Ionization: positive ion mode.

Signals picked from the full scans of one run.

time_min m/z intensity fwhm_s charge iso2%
17.66 455.345 7.1e1 7 - -
17.66 752.663 5.7e1 3 - -
17.66 1097.959 5.0e1 4 - -
17.66 367.325 4.7e1 4 - -
17.66 546.486 1.7e2 21 - -
17.66 611.531 1.6e2 3 - -
17.66 596.612 1.1e2 5 - -
17.66 450.399 8.3e1 8 - -
17.66 955.826 5.4e1 10 - -
17.66 1074.954 5.1e1 5 1 -
17.66 215.126 5.1e1 5 - -
17.67 627.534 1.7e2 3 - -
17.67 776.242 1.7e2 4 1 69
17.67 655.559 1.3e2 6 - -
17.67 790.261 1.3e2 3 1 -
17.67 965.800 6.1e1 4 - -
17.67 774.242 5.0e1 4 - -
17.68 530.451 1.5e2 12 - -
17.68 701.601 1.4e2 8 - -
17.68 409.351 1.2e2 8 - -
17.68 683.590 1.2e2 11 - -
17.68 754.660 9.1e1 9 - -
17.68 749.586 8.5e1 5 - -
17.68 677.531 7.9e1 3 - -
17.68 768.668 7.6e1 10 - -
17.68 816.653 5.4e1 7 - -
17.68 1036.888 5.2e1 6 - -
17.69 650.623 1.7e2 9 - -
17.69 642.555 1.6e2 3 - -
17.69 712.624 1.6e2 7 - -
17.69 424.367 1.3e2 11 - -
17.69 516.430 1.2e2 4 - -
17.69 429.324 1.2e2 8 - -
17.69 338.342 5.3e1 7 - -
17.70 553.539 1.4e2 3 - -
17.70 395.339 1.2e2 20 - -
17.70 740.641 1.1e2 8 - -
17.70 397.349 1.0e2 19 - -
17.70 462.388 1.0e2 9 - -
17.70 474.389 9.2e1 6 - -
17.70 755.641 7.0e1 5 - -
17.71 698.608 1.7e2 11 - -
17.71 658.534 1.7e2 9 - -
17.71 671.563 1.3e2 12 - -
17.71 697.594 1.2e2 10 - -
17.71 525.417 9.9e1 9 - -
17.71 408.358 9.3e1 5 - -
17.71 1029.909 6.5e1 7 - -
17.71 1061.949 6.0e1 3 - -
17.72 743.621 8.5e1 4 - -
17.72 422.359 7.4e1 6 - -
17.72 544.468 1.5e2 58 - -
17.72 462.396 9.6e1 14 - -
17.72 391.298 8.0e1 5 - -
17.72 322.300 7.3e1 6 - -
17.72 420.345 7.1e1 6 - -
17.72 381.322 7.0e1 7 - -
17.72 1013.864 6.6e1 6 - -
17.72 1023.884 6.6e1 5 - -
17.72 1025.890 5.9e1 6 - -
17.72 805.624 5.1e1 4 - -
17.73 703.568 1.6e2 5 - -
17.73 554.558 1.3e2 5 - -
17.73 526.534 1.3e2 3 - -
17.73 431.341 1.2e2 5 - -
17.73 696.605 1.2e2 6 - -
17.73 472.382 6.6e1 12 - -
17.73 1009.866 6.2e1 4 - -
17.73 1095.949 6.0e1 5 - -
17.73 1089.939 5.6e1 4 - -
17.74 499.406 1.7e2 7 1 -
17.74 511.491 1.5e2 6 - -
17.74 488.402 1.2e2 6 - -
17.74 723.626 1.1e2 3 - -
17.74 379.311 9.6e1 6 - -
17.74 514.426 9.5e1 8 - -
17.74 680.592 7.9e1 5 - -
17.74 497.378 7.6e1 6 - -
17.74 436.376 7.6e1 11 - -
17.74 706.560 7.1e1 6 - -
17.74 981.835 6.0e1 13 - -
17.74 979.829 5.5e1 9 - -
17.74 336.293 5.3e1 4 - -
17.74 996.864 5.3e1 9 - -
17.74 1058.936 5.2e1 4 - -
17.75 639.546 1.6e2 7 - -
17.75 643.546 1.5e2 20 - -
17.75 407.337 1.5e2 48 - -
17.75 466.421 1.2e2 8 - -
17.75 335.279 1.2e2 5 - -
17.75 464.412 1.1e2 22 - -
17.75 717.579 9.6e1 3 - -
17.75 393.323 9.0e1 11 - -
17.75 448.375 6.7e1 5 - -
17.75 1077.941 6.1e1 7 - -
17.75 991.845 5.1e1 5 - -
17.76 611.530 1.7e2 4 - -
17.76 565.541 1.6e2 4 - -
17.76 525.511 1.4e2 25 - -
17.76 480.439 1.4e2 7 - -
17.76 685.580 1.4e2 6 - -
17.76 483.457 1.4e2 10 - -
17.76 433.355 1.3e2 5 - -
17.76 438.383 1.3e2 9 - -
17.76 435.372 1.1e2 5 - -
17.76 728.620 1.1e2 3 - -
17.76 664.666 1.1e2 4 - -
17.76 471.370 1.0e2 9 - -
17.76 512.512 1.0e2 8 - -
17.76 738.615 8.1e1 5 - -
17.76 394.340 7.0e1 4 - -
17.76 1065.938 7.0e1 4 - -
17.76 391.291 6.6e1 6 - -
17.76 993.845 6.4e1 5 - -
17.76 985.866 6.0e1 3 - -
17.76 367.318 5.9e1 7 - -
17.76 904.730 4.9e1 6 - -
17.77 648.620 1.6e2 8 - -
17.77 421.351 1.6e2 27 - -
17.77 437.381 1.6e2 4 - -
17.77 626.555 1.3e2 3 - -
17.77 673.586 1.3e2 6 - -
17.77 502.418 1.1e2 12 - -
17.77 433.349 1.1e2 8 - -
17.77 677.620 1.1e2 4 - -
17.77 667.582 9.9e1 6 - -
17.77 217.107 9.4e1 29 - -
17.77 408.355 9.0e1 4 - -
17.77 450.391 9.0e1 10 - -
17.77 486.398 8.5e1 3 - -
17.77 1047.904 7.0e1 6 - -
17.77 460.372 6.8e1 14 - -
17.77 937.766 5.8e1 4 - -
17.77 642.564 1.6e2 5 - -
17.77 540.539 1.6e2 2 - -
17.77 558.486 1.6e2 7 - -
17.77 409.354 1.3e2 8 - -
17.77 516.438 1.2e2 12 - -
17.77 476.409 1.2e2 40 - -
17.77 490.424 1.2e2 13 - -
17.77 397.345 1.2e2 5 - -
17.77 425.384 1.0e2 3 - -
17.77 742.642 1.0e2 3 - -
17.77 420.340 7.1e1 4 - -
17.77 498.494 7.1e1 8 - -
17.77 1021.891 6.5e1 5 - -
17.77 760.590 6.5e1 5 - -
17.77 1039.918 6.5e1 9 - -
17.77 1079.950 6.1e1 3 - -
17.78 497.472 1.7e2 13 - -
17.78 512.418 1.5e2 8 - -
17.78 447.364 1.5e2 3 - -
17.78 657.559 1.5e2 11 - -
17.78 431.335 1.4e2 28 - -
17.78 452.403 1.4e2 23 - -
17.78 539.436 1.3e2 3 - -
17.78 652.567 1.2e2 4 - -
17.78 411.360 1.1e2 29 - -
17.78 417.318 1.1e2 6 - -
17.78 726.633 1.0e2 4 - -
17.78 1063.929 6.5e1 5 - -
17.78 951.801 6.4e1 5 - -
17.79 702.566 1.4e2 9 - -
17.79 682.608 1.0e2 4 - -
17.80 527.855 1.7e2 4 - -
17.81 445.797 1.4e2 4 - -
17.82 175.988 1.4e2 2 - -
17.82 115.969 1.1e2 2 - -
17.82 275.886 1.0e2 4 - -
17.84 286.837 6.5e1 3 - -
17.85 284.839 1.1e2 3 - -
17.85 189.965 4.3e1 3 - -
17.86 213.890 3.1e1 4 - -
17.87 165.988 6.3e1 9 - -
17.87 163.996 5.9e1 7 - -
17.87 254.920 4.8e1 6 - -
17.87 126.966 4.6e1 5 - -
17.87 112.964 4.2e1 3 - -
17.87 253.842 4.1e1 11 - -
17.87 111.522 3.1e1 10 - -
17.88 289.860 8.9e1 6 - -
17.88 328.886 7.7e1 3 - -
17.88 109.023 3.7e1 14 - -
17.88 124.959 3.5e1 15 - -
17.88 158.006 1.2e2 14 - -
17.88 110.522 7.2e1 14 - -
17.88 301.892 4.9e1 6 - -
17.89 130.011 1.1e2 11 - -
17.89 277.867 9.0e1 10 - -
17.89 105.966 7.6e1 10 - -
17.89 307.880 5.7e1 9 - -
17.89 129.955 4.9e1 7 - -
17.89 512.824 4.7e1 9 - -
17.89 230.881 3.4e1 4 - -
17.90 171.994 1.3e2 12 - -
17.90 156.973 8.9e1 4 - -
17.90 270.888 8.3e1 11 - -
17.90 271.885 6.8e1 5 - -
17.90 199.990 6.3e1 3 - -
17.90 312.892 5.9e1 9 - -
17.90 152.957 5.3e1 5 - -
17.90 394.783 3.6e1 5 - -
17.90 416.786 3.4e1 3 - -
17.90 167.977 3.3e1 4 - -
17.91 303.885 1.5e2 10 - -
17.91 142.968 1.0e2 5 - -
17.91 298.883 5.1e1 5 - -
17.91 176.976 3.6e1 9 - -
17.91 143.048 3.2e1 10 - -
17.92 299.893 1.6e2 13 - -
17.92 305.884 6.1e1 5 - -
17.92 404.795 4.7e1 3 - -
17.92 140.959 4.5e1 4 - -
17.92 375.794 4.5e1 4 - -
17.92 420.785 3.3e1 4 - -
17.92 131.975 3.1e1 5 - -
17.93 297.886 1.3e2 9 - -
17.93 169.981 1.1e2 14 - -
17.93 139.000 4.2e1 4 - -
17.94 147.972 1.0e2 13 - -
17.94 112.964 6.1e1 13 - -
17.94 328.892 4.8e1 3 - -
17.94 371.793 4.3e1 3 - -
17.94 127.968 3.4e1 9 - -
17.94 156.976 8.7e1 11 - -
17.94 155.987 6.1e1 8 - -
17.94 247.947 5.8e1 10 - -
17.94 180.991 5.1e1 10 - -
17.94 262.865 5.0e1 3 - -
17.94 201.000 4.6e1 9 - -
17.94 406.790 3.9e1 7 - -
17.95 183.989 6.4e1 9 - -
17.95 286.894 3.2e1 15 - -
17.96 254.861 8.8e1 12 - -
17.96 453.782 6.8e1 10 - -
17.96 102.015 6.0e1 19 - -
17.96 271.891 5.4e1 4 - -
17.96 138.997 4.9e1 3 - -
17.96 153.003 4.7e1 7 - -
17.97 408.789 1.3e2 9 - -
17.97 140.961 5.1e1 14 - -
17.97 336.896 3.3e1 5 - -
17.97 244.878 3.3e1 4 - -
17.97 597.655 3.1e1 7 - -
17.98 142.965 1.3e2 21 - -
17.98 276.902 5.8e1 5 - -
17.98 328.898 3.7e1 5 - -
17.98 129.961 3.3e1 12 - -
17.98 246.944 3.2e1 5 - -
17.99 126.966 4.7e1 10 - -
17.99 361.797 3.0e1 10 - -
17.99 480.729 6.6e1 5 - -
17.99 184.988 6.3e1 6 - -
17.99 192.983 3.9e1 6 - -
17.99 509.720 3.8e1 9 - -
17.99 206.923 3.0e1 7 - -
18.00 139.968 1.3e2 20 - -
18.00 304.897 7.3e1 7 - -
18.00 263.872 5.8e1 5 - -
18.01 481.720 3.4e1 7 - -
18.01 131.976 3.3e1 4 - -
18.02 300.905 5.8e1 3 - -
18.02 244.874 4.5e1 4 - -
18.03 140.956 4.3e1 7 - -
18.03 260.883 4.2e1 12 - -
18.04 408.793 1.1e2 9 - -
18.04 259.893 8.4e1 11 - -
18.04 138.993 4.2e1 3 - -
18.05 363.793 1.2e2 11 - -
18.05 114.969 1.2e2 23 - -
18.05 172.958 4.1e1 5 - -
18.05 117.959 3.2e1 8 - -
18.05 159.971 1.5e2 22 - -
18.07 318.798 6.6e1 5 - -
18.07 143.044 3.1e1 7 - -
18.08 244.872 4.6e1 3 - -
18.13 318.794 4.7e1 4 - -
18.13 276.901 4.6e1 8 - -
18.16 363.790 6.2e1 4 - -
18.16 145.936 3.9e1 5 - -
18.17 184.980 3.0e1 4 - -
18.18 111.971 9.0e1 4 - -
18.21 263.868 4.1e1 7 - -
18.21 140.957 3.2e1 4 - -
18.23 112.964 3.7e1 5 - -
18.24 130.012 3.2e1 5 - -
18.26 117.936 3.1e1 9 - -
18.28 154.988 7.2e1 4 - -
18.28 111.972 5.1e1 9 - -
18.28 130.010 3.8e1 10 - -
18.31 263.870 3.4e1 8 - -
18.38 114.970 4.1e1 11 - -
18.39 114.966 3.9e1 5 - -
18.40 145.932 5.0e1 33 - -
18.42 139.970 4.9e1 3 - -
18.43 102.013 3.1e1 10 - -
18.44 263.875 3.0e1 5 - -
18.47 114.968 3.6e1 10 - -
18.52 107.952 3.2e1 6 - -
18.54 139.967 4.7e1 9 - -
18.56 135.947 3.7e1 13 - -
18.60 139.964 3.5e1 7 - -
18.62 117.939 4.6e1 3 - -
18.62 139.968 4.6e1 4 - -
18.65 258.886 4.2e1 6 - -
18.66 100.935 3.0e1 43 - -
18.67 186.963 3.1e1 5 - -
18.73 106.994 3.0e1 12 - -
18.74 139.970 4.3e1 3 - -
18.78 258.888 3.9e1 4 - -
18.89 145.932 5.3e1 14 - -
18.93 145.939 5.0e1 4 - -
19.00 186.960 3.5e1 22 - -
19.02 135.948 6.2e1 32 - -
19.05 145.933 5.6e1 10 - -
19.15 106.993 3.8e1 28 - -
19.24 143.963 5.0e1 28 - -
19.25 158.965 6.7e1 5 - -
